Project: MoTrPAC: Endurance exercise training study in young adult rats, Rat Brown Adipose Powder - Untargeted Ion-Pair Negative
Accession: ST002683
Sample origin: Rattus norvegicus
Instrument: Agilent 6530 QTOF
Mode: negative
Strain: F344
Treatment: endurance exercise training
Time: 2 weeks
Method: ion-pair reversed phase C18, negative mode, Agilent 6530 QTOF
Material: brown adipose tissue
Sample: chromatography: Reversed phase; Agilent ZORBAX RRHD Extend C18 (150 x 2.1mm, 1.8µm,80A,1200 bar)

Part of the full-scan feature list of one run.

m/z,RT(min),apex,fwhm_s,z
1152.999,14.20,3.1e3,29,-
1195.002,14.20,3.1e3,29,-
1042.995,14.20,3.0e3,35,-
1072.995,14.20,2.9e3,27,-
1118.999,14.20,2.9e3,32,-
1010.005,14.20,2.4e3,14,-
924.986,14.20,2.1e3,21,-
988.994,14.20,2.0e3,21,-
564.270,14.22,6.5e3,5,-
1037.988,14.22,5.3e3,37,1
132.919,14.22,4.4e3,44,-
1193.006,14.22,3.6e3,27,-
1113.000,14.22,3.5e3,26,-
1140.007,14.22,3.4e3,39,-
1140.995,14.22,3.4e3,15,-
1099.004,14.22,3.3e3,34,-
1114.995,14.22,3.3e3,33,-
1185.003,14.22,3.3e3,25,-
1190.999,14.22,3.3e3,22,-
1178.996,14.22,3.3e3,31,-
1148.999,14.22,3.2e3,31,-
1064.995,14.22,3.0e3,19,-
1108.996,14.22,3.0e3,31,-
1082.997,14.22,2.9e3,27,-
1111.000,14.22,2.9e3,10,-
1040.992,14.22,2.7e3,24,-
996.995,14.22,2.6e3,31,-
1022.009,14.22,2.4e3,11,-
998.988,14.22,2.4e3,25,-
1046.015,14.22,2.2e3,13,-
928.988,14.22,2.1e3,25,-
954.209,14.22,2.1e3,14,-
920.985,14.22,2.0e3,9,-
283.124,14.23,5.9e3,6,-
553.276,14.23,4.2e3,5,1
1136.999,14.23,3.5e3,26,1
1135.002,14.23,3.5e3,28,-
1132.996,14.23,3.4e3,15,-
1155.000,14.23,3.4e3,28,-
1100.997,14.23,3.3e3,29,-
1062.991,14.23,3.1e3,10,-
1145.000,14.23,3.1e3,24,-
1088.995,14.23,3.1e3,27,-
1048.990,14.23,2.8e3,23,-
969.996,14.23,2.8e3,31,-
415.335,14.23,2.7e3,8,-
976.989,14.23,2.6e3,14,-
977.997,14.23,2.6e3,17,-
986.993,14.23,2.6e3,17,-
1022.991,14.23,2.6e3,20,-
955.003,14.23,2.3e3,19,-
956.984,14.23,2.3e3,10,-
925.997,14.23,2.0e3,34,1
484.256,14.25,4.5e3,30,-
1156.999,14.25,3.5e3,33,1
1183.003,14.25,3.3e3,22,-
1093.000,14.25,3.3e3,36,1
1197.002,14.25,3.2e3,32,-
1118.009,14.25,3.0e3,30,-
1054.997,14.25,3.0e3,11,-
1030.000,14.25,2.9e3,10,-
1014.997,14.25,2.9e3,23,-
1022.000,14.25,2.8e3,31,-
989.999,14.25,2.7e3,30,-
938.987,14.25,2.4e3,25,-
976.004,14.25,2.2e3,10,-
946.989,14.25,2.2e3,31,-
950.005,14.25,2.1e3,13,-
938.001,14.25,2.0e3,13,-
946.005,14.25,2.0e3,15,-
1128.997,14.27,3.8e3,19,-
1175.001,14.27,3.6e3,28,-
1052.001,14.27,3.4e3,32,-
1066.015,14.27,3.3e3,15,-
1084.998,14.27,3.2e3,27,1
1152.012,14.27,3.0e3,26,-
1068.993,14.27,3.0e3,27,1
1084.016,14.27,2.9e3,17,-
1036.992,14.27,2.7e3,23,-
1026.996,14.27,2.7e3,30,-
910.961,14.27,2.6e3,14,-
1016.995,14.27,2.5e3,35,-
960.001,14.27,2.4e3,8,-
100.931,14.27,2.3e3,55,-
950.986,14.27,2.2e3,33,-
970.985,14.27,2.2e3,34,-
494.255,14.28,8.9e3,8,-
434.267,14.28,6.9e3,6,1
992.255,14.28,6.0e3,6,1
516.232,14.28,3.8e3,6,-
1196.017,14.28,3.7e3,35,-
1126.998,14.28,3.5e3,29,-
1102.995,14.28,3.5e3,30,-
1172.997,14.28,3.4e3,16,-
1080.995,14.28,3.4e3,35,-
1076.995,14.28,3.4e3,28,-
1165.000,14.28,3.3e3,26,1
1042.001,14.28,3.2e3,34,-
1104.998,14.28,3.2e3,37,-
686.176,14.28,3.2e3,6,-
